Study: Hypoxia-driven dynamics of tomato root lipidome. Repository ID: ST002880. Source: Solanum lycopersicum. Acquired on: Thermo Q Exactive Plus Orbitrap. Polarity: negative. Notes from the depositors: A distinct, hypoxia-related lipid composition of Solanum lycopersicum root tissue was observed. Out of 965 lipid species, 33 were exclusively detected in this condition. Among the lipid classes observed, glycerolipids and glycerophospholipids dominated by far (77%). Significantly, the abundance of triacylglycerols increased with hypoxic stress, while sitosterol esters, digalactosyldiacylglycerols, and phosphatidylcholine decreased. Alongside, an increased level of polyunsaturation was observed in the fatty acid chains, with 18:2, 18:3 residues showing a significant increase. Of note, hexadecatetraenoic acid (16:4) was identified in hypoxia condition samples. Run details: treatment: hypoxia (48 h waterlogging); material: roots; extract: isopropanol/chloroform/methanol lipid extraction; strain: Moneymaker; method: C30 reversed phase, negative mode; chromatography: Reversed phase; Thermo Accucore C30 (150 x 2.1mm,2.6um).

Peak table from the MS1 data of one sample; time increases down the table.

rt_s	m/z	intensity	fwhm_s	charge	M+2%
1420	294.9501	8.6e4	8	-	-
1420	259.9005	8.2e4	8	-	-
1420	726.6620	7.3e4	7	1	-
1420	317.0056	5.4e4	9	-	-
1421	248.9602	2.4e5	9	1	-
1422	197.9624	8.9e4	9	-	-
1422	845.6506	5.8e4	6	1	25
1422	112.9458	1.5e5	1	-	-
1423	112.9805	1.5e5	5	-	-
1424	113.9875	4.1e5	3	-	-
1424	112.9801	1.3e5	5	-	-
1425	738.6618	1.7e5	10	1	13
1425	112.9449	1.1e5	6	-	-
1429	113.0226	1.2e5	2	-	-
1430	146.9222	1.7e5	24	-	-
1431	100.9321	2.0e5	3	-	-
1432	112.9802	1.3e5	10	-	-
1432	885.6821	7.0e4	12	-	-
1436	828.6486	4.0e5	7	1	14
1436	127.0386	6.7e4	13	-	-
1437	663.5722	6.1e4	12	1	-
1439	147.9200	1.0e5	209	-	-
1439	342.8547	6.8e4	29	-	-
1439	112.9460	1.9e5	13	-	-
1439	148.9176	8.2e4	229	-	-
1440	271.0159	2.8e5	18	-	-
1440	294.9501	1.7e5	19	-	-
1440	942.7166	1.5e5	10	1	-
1440	221.8782	1.2e5	23	-	-
1440	112.9906	6.3e4	22	-	-
1441	113.9248	2.6e5	9	-	-
1441	112.9800	2.2e5	11	-	-
1441	280.8981	1.3e5	13	1	-
1441	180.9722	9.9e4	27	-	-
1441	288.8647	7.2e4	18	-	-
1441	287.8659	6.3e4	20	-	-
1441	222.8776	2.9e5	23	-	-
1441	149.9357	4.5e5	112	-	-
1441	197.9623	1.7e5	21	-	-
1441	160.8915	7.5e4	22	-	-
1441	146.9265	5.6e4	8	-	-
1442	158.9897	1.2e5	27	-	-
1442	227.9813	1.1e5	17	1	-
1442	257.9083	5.5e4	17	-	-
1443	134.9204	7.6e4	10	-	-
1444	190.8874	8.7e4	23	-	-
1444	184.8889	6.3e4	24	-	-
1444	258.9006	4.3e5	20	-	-
1444	113.0228	2.5e5	13	-	-
1444	213.9100	2.3e5	19	-	-
1444	101.9322	1.8e5	22	-	-
1444	216.8790	1.7e5	23	-	-
1444	118.9254	1.2e5	23	-	-
1444	218.8773	1.1e5	23	-	-
1444	118.9351	7.1e4	22	-	-
1444	188.8869	5.9e4	13	-	-
1444	284.8669	5.7e4	18	-	-
1444	146.9264	5.7e4	22	-	-
1444	127.0386	5.4e4	4	-	-
1445	219.8780	1.9e5	23	-	-
1445	228.9053	1.7e5	39	-	-
1445	162.8923	9.3e4	23	-	-
1445	159.8927	7.2e4	23	-	-
1445	156.9799	3.8e5	25	-	-
1445	142.9277	2.5e5	22	-	-
1445	160.9172	2.3e5	22	-	-
1445	160.9727	2.2e5	25	-	-
1445	210.9157	1.2e5	20	-	-
1445	259.9005	1.1e5	19	-	-
1446	117.9272	4.9e5	24	1	4
1446	113.9248	3.0e5	8	-	-
1446	133.9223	2.6e5	24	-	-
1446	114.9326	2.2e5	23	-	-
1446	189.9202	2.2e5	25	-	-
1446	117.9176	1.9e5	21	-	-
1446	145.9300	1.3e5	23	-	-
1446	130.9277	1.3e5	23	-	-
1446	336.8555	1.2e5	21	-	-
1446	290.8656	8.7e4	23	-	-
1446	330.8568	7.7e4	20	-	-
1446	214.9086	7.5e4	18	-	-
1446	317.0056	7.2e4	16	-	-
1446	101.9226	6.4e4	22	-	-
1447	131.9143	1.2e5	25	-	-
1447	334.8545	9.1e4	19	-	-
1449	112.9802	2.1e5	17	-	-
1449	220.8769	2.0e5	23	-	-
1449	112.9449	2.0e5	12	-	-
1449	200.8581	1.6e5	19	-	-
1449	341.8571	6.3e4	23	-	-
1450	333.8558	8.7e4	20	-	-
1451	224.8797	1.2e5	23	-	-
1451	188.8870	6.7e4	9	-	-
1451	112.9805	2.0e5	12	-	-
1451	113.0239	1.7e5	7	-	-
1451	112.9463	1.6e5	2	-	-
1451	639.5721	9.6e4	12	-	-
1451	335.8559	6.3e4	20	-	-
1451	187.8879	6.2e4	23	-	-
1451	156.8937	5.6e4	22	-	-
1452	127.0386	6.0e4	8	-	-
1452	207.0503	6.0e4	531	-	-
1452	134.8933	3.9e5	8	-	-
1453	136.8903	1.3e5	22	-	-
1453	206.8500	6.1e4	23	-	-
1454	210.8482	5.8e4	23	-	-
1454	209.8492	6.5e4	10	-	-
1455	208.8482	5.7e4	9	-	-
1455	131.0701	7.1e4	957	-	-
1456	212.8489	8.6e4	23	-	-
1457	113.0233	2.0e5	4	-	-
1457	112.9463	1.3e5	3	-	-
1457	683.5984	9.9e4	7	1	15
1457	696.6511	7.6e4	5	1	-
1458	159.0651	9.7e4	577	-	-
1459	752.6771	7.6e4	6	1	20
1459	113.0226	1.4e5	4	-	-
1462	856.6708	1.3e5	8	1	-
1463	855.6676	4.8e5	7	-	-
1464	113.0229	1.4e5	5	-	-
1465	146.9222	1.5e5	34	-	-
1466	859.6666	3.1e5	6	1	25
1467	112.9449	1.6e5	9	-	-
1467	663.5720	5.8e4	11	1	-
1468	112.9802	1.7e5	20	-	-
1470	127.0386	5.8e4	9	-	-
1471	899.7345	1.1e5	7	1	22
1471	740.6775	8.2e4	6	1	-
1472	117.9349	4.6e5	9	-	-
1473	258.9006	4.6e5	21	-	-
1473	133.9223	2.1e5	15	-	-
1473	336.8554	1.4e5	22	-	-
1473	228.9936	9.1e4	525	-	-
1473	145.9300	8.4e4	38	-	-
1473	639.5722	8.3e4	9	-	-
1474	112.9458	1.9e5	8	-	-
1474	118.9351	6.9e4	33	-	-
1474	113.0217	1.0e5	4	-	-
1474	330.8568	8.1e4	22	-	-
1474	338.8576	5.4e4	22	-	-
1475	113.9248	2.5e5	9	-	-
1475	142.9277	2.3e5	33	-	-
1475	112.9798	2.1e5	5	-	-
1475	114.9326	1.9e5	34	-	-
1475	200.8581	1.9e5	21	-	-
1475	256.9061	5.6e4	21	-	-
1476	112.9889	1.8e5	3	-	-
1476	259.9005	1.0e5	21	1	-
1476	239.0594	5.5e4	7	-	-
1477	158.9897	1.0e5	29	-	-
1477	873.6826	7.1e4	7	1	28
1480	973.7471	6.1e4	6	1	-
1480	102.9304	5.4e4	24	-	-
1482	117.9349	4.4e5	8	-	-
1482	112.9802	2.2e5	16	-	-
1482	112.9457	2.1e5	5	-	-
1482	118.9254	1.2e5	36	-	-
1483	117.9176	1.7e5	34	-	-
1483	100.9245	1.4e5	71	-	-
1483	160.9781	9.0e4	33	-	-
1484	118.9228	2.1e5	23	-	-
1484	130.9277	9.9e4	34	-	-
1484	146.9264	5.5e4	32	-	-
1484	113.9248	2.6e5	5	-	-
1484	113.0228	2.5e5	15	-	-
1485	133.9223	2.0e5	5	-	-
1485	299.9190	7.0e4	33	-	-
1485	214.9086	5.6e4	24	-	-
1486	159.9777	2.3e5	38	-	-
1486	131.9143	1.2e5	36	1	-
1486	117.9349	5.0e5	18	-	-
1486	156.9799	3.5e5	38	-	-
1486	101.9322	1.5e5	34	-	-
1486	127.0386	7.1e4	12	-	-
1487	133.9222	2.2e5	3	-	-
1487	112.9454	2.0e5	8	-	-
1487	160.9727	1.9e5	37	-	-
1487	156.8937	6.3e4	33	-	-
1487	134.9204	5.9e4	14	-	-
1488	433.3685	2.9e5	44	1	-
1488	210.9157	1.1e5	24	-	-
1488	317.0057	7.9e4	22	-	-
1492	885.6824	3.4e5	6	1	24
1492	145.0494	2.3e5	203	-	-
1492	873.6822	1.3e5	6	1	28
1493	112.9804	2.0e5	19	-	-
1493	826.6329	5.6e4	6	1	-
1495	146.9221	1.5e5	28	-	-
1495	180.9722	1.4e5	18	-	-
1495	287.8660	6.1e4	7	-	-
1495	243.9528	5.6e4	9	-	-
1496	197.9624	2.4e5	14	-	-
1496	294.9501	2.2e5	15	1	-
1497	271.0159	3.7e5	6	1	-
1497	112.9802	2.1e5	21	-	-
1497	133.9223	2.0e5	13	-	-
1497	213.9101	1.9e5	6	1	-
1497	280.8982	1.7e5	5	1	-
1497	290.8656	9.1e4	8	-	-
1497	259.9004	8.2e4	6	-	-
1497	284.8670	7.0e4	7	-	-
1497	338.8574	6.0e4	6	-	-
1498	200.8581	1.5e5	6	-	-
1498	334.8546	1.1e5	6	-	-
1498	333.8558	9.8e4	7	-	-
1498	288.8648	6.7e4	9	-	-
1498	335.8559	6.5e4	6	-	-
1498	158.9897	1.0e5	18	-	-
1499	112.9448	1.6e5	5	-	-
1502	722.4709	9.2e4	5	2	-
1503	112.9458	1.7e5	3	-	-
1503	127.0386	5.7e4	8	-	-
1504	134.8933	4.9e5	4	-	-
1506	239.0593	1.1e5	7	-	-
1506	112.9449	1.4e5	8	-	-
1506	313.0785	7.2e4	5	-	-
1509	146.9223	1.6e5	20	-	-
1510	222.8776	4.9e5	8	-	-
1510	220.8769	3.4e5	8	-	-
1510	219.8781	3.0e5	8	-	-
1510	216.8790	2.8e5	8	-	-
1510	221.8782	1.9e5	8	-	-
1510	899.6979	1.8e5	6	1	19
1510	218.8773	1.7e5	9	-	-
1510	190.8875	1.4e5	8	-	-
1510	188.8869	1.0e5	8	-	-
1510	187.8879	8.9e4	9	-	-
1510	184.8889	8.6e4	9	-	-
1510	342.8548	7.1e4	9	-	-
1510	186.8871	5.7e4	7	-	-
1510	189.8881	5.7e4	8	-	-
1510	196.8781	5.6e4	7	-	-
1512	224.8797	1.9e5	8	-	-
1512	113.0226	1.6e5	8	-	-
1513	280.8982	9.9e4	5	-	-
1516	112.9459	1.8e5	9	-	-
1516	112.9800	2.3e5	7	-	-
1516	127.0386	6.1e4	21	-	-
1518	731.6346	3.5e5	6	1	19
1518	113.0232	2.2e5	11	-	-
1518	146.9220	1.1e5	3	-	-
1518	856.6792	7.5e4	7	-	-
1519	112.9803	1.9e5	7	-	-
1519	639.5723	1.4e5	8	1	-
1520	755.5813	9.0e4	7	1	21
1521	112.9800	2.2e5	11	-	-
1521	146.9222	1.5e5	26	-	-
1523	112.9448	2.0e5	12	-	-
1523	113.0221	1.7e5	5	-	-
1523	335.8558	6.5e4	18	-	-
1525	113.0235	2.1e5	5	-	-
1526	243.9528	5.4e4	14	-	-
1528	197.9624	2.8e5	10	-	-
1528	294.9502	2.3e5	10	1	-
1528	113.0225	2.2e5	3	-	-
1528	280.8981	2.1e5	8	1	-
1529	239.0594	6.8e4	6	-	-
1530	287.8660	8.1e4	14	-	-
1531	210.9157	1.1e5	18	-	-
1531	259.9005	8.9e4	15	-	-
1531	651.5358	8.2e4	6	1	-
1531	258.9006	4.5e5	15	-	-
1531	213.9100	2.2e5	16	-	-
1531	112.9805	2.0e5	16	-	-
1531	118.9228	1.9e5	20	-	-
1531	336.8554	1.7e5	15	-	-
1531	200.8581	1.6e5	15	-	-
1531	334.8545	1.3e5	15	-	-
1531	333.8558	1.2e5	15	-	-
1531	182.9877	1.2e5	726	-	-
1531	129.0543	9.3e4	221	-	-
1531	330.8568	8.2e4	16	-	-
1531	317.0057	7.0e4	15	-	-
1531	284.8669	6.9e4	19	-	-
1531	214.9086	5.9e4	17	-	-
1532	113.9248	2.1e5	88	-	-
1532	332.8548	6.3e4	15	-	-
1532	338.8575	5.7e4	17	-	-
1533	112.9462	1.7e5	11	-	-
1533	209.8492	1.3e5	33	-	-
1533	135.8935	7.6e4	32	-	-
1534	212.8490	2.2e5	20	-	-
1534	208.8480	1.1e5	8	-	-
1536	882.6954	8.7e4	5	1	17
1537	112.9801	2.3e5	12	-	-
1538	113.0229	2.5e5	7	-	-
1540	913.7136	4.5e5	5	1	21
1541	693.6190	1.2e5	5	1	-
1543	887.6978	1.8e5	5	1	17
1544	112.9448	1.8e5	10	-	-
1544	211.8500	7.4e4	12	-	-
1544	214.8458	6.2e4	32	-	-
1547	145.9224	3.8e5	18	-	-
1547	117.9349	3.7e5	60	-	-
1547	258.9006	3.5e5	9	-	-
1547	112.9801	2.0e5	20	-	-
1547	118.9228	1.9e5	8	-	-
1547	200.8581	1.5e5	9	-	-
1547	336.8554	1.4e5	8	1	41
1547	100.9245	1.3e5	51	-	-
1547	330.8568	1.0e5	8	1	48
1547	334.8545	1.0e5	10	-	-
1547	259.9005	7.1e4	7	-	-
1547	112.9975	6.8e4	7	-	-
1547	150.8884	5.6e4	8	-	-
1548	333.8558	1.1e5	7	-	-
1550	239.0593	8.8e4	6	-	-
1550	313.0785	8.1e4	6	-	-
1552	220.8769	4.3e5	17	-	-
1552	221.8782	2.4e5	17	-	-
1552	190.8585	8.0e4	15	-	-
1554	149.9357	4.6e5	102	-	-
1554	145.0494	2.4e5	815	1	-
1554	163.8392	1.5e5	9	-	-
1554	146.9223	1.4e5	18	-	-
1554	160.8916	1.2e5	13	-	-
1554	165.8363	1.2e5	10	-	-
1554	293.0491	1.1e5	10	1	-
1554	159.8928	1.0e5	19	-	-
1554	235.0846	9.4e4	204	-	-
1554	236.0826	9.1e4	220	-	-
1554	170.8322	8.4e4	13	-	-
1554	342.8548	8.3e4	12	-	-
1554	144.0266	8.3e4	11	-	-
1554	183.8970	8.3e4	12	-	-
1554	173.8681	7.0e4	9	-	-
1554	168.8352	6.0e4	12	-	-
1554	921.7195	6.0e4	6	-	-
1555	174.9551	2.7e5	284	-	-
1555	261.9141	2.0e5	18	1	-
1555	264.9343	9.9e4	11	-	-
1555	251.8851	7.2e4	11	-	-
1555	129.9744	6.7e4	12	-	-
1555	329.9014	6.4e4	18	-	-
1555	158.8921	5.6e4	14	-	-
1557	145.9224	3.0e5	7	-	-
1557	113.0227	1.8e5	5	-	-
1557	226.9627	5.8e4	20	-	-
1557	397.8890	5.8e4	12	-	-
1558	294.9502	4.0e5	11	1	-
1558	280.8982	3.4e5	8	-	-
1558	154.9725	1.3e5	11	-	-
1558	146.9647	1.3e5	13	-	-
1558	195.0243	1.1e5	10	-	-
1558	241.8562	9.4e4	11	-	-
1558	341.8571	6.9e4	18	-	-
1558	234.9235	5.5e4	9	-	-
1559	260.9162	9.8e4	100	-	-
1560	913.7139	2.2e5	5	1	22
1560	128.0340	8.2e4	409	-	-
1560	243.9528	6.6e4	10	-	-
1560	927.7293	6.4e4	5	1	-
1560	319.8725	5.5e4	19	-	-
1562	901.7141	8.5e4	6	1	-
1565	116.9195	3.9e5	13	-	-
1565	112.9801	1.9e5	11	-	-
1566	208.8481	1.4e5	23	-	-
1566	239.0594	9.4e4	5	-	-
1566	769.6717	7.9e4	8	1	17
1566	313.0786	6.3e4	5	-	-
1567	145.9224	3.4e5	14	-	-
1568	212.8490	2.7e5	26	-	-
1568	210.8483	1.8e5	26	-	-
1568	209.8492	1.7e5	26	-	-
1568	206.8501	1.7e5	26	-	-
1568	214.8509	1.3e5	23	-	-
1568	211.8500	9.4e4	26	-	-
1568	214.8458	8.8e4	26	-	-
1569	180.8586	7.1e4	23	-	-
1573	927.7295	2.0e5	9	1	23
1573	112.9459	1.8e5	20	-	-
1574	113.0231	2.2e5	5	-	-
1574	146.9221	1.1e5	14	-	-
1574	901.7138	5.7e4	5	1	29
1575	695.6349	1.2e5	7	1	-
1576	335.8560	6.8e4	20	-	-
1577	113.0235	1.9e5	2	-	-
1578	505.4264	5.5e4	20	-	-
1578	112.9802	2.2e5	21	-	-
1578	146.9221	1.1e5	4	-	-
1579	915.7295	3.1e5	5	1	23
1580	112.9809	1.7e5	15	-	-
1580	239.0594	7.2e4	5	-	-
1581	783.6874	5.8e4	6	1	-
1582	116.9195	4.2e5	28	-	-
1582	112.9446	1.9e5	6	-	-
1582	150.8884	5.5e4	25	-	-
1584	145.9224	3.5e5	23	-	-
1584	113.0228	2.5e5	11	-	-
1584	213.9101	1.9e5	54	-	-
1584	336.8555	1.4e5	28	1	46
1584	333.8558	9.5e4	29	-	-
1584	330.8569	9.4e4	26	-	-
1584	332.8549	5.6e4	28	-	-
1585	210.9158	1.1e5	54	-	-
1585	292.8677	6.6e4	19	-	-
1585	317.0057	6.5e4	11	1	-
1587	294.9502	3.2e5	16	1	-
1587	280.8982	2.7e5	14	1	-
1587	146.9647	1.4e5	13	-	-
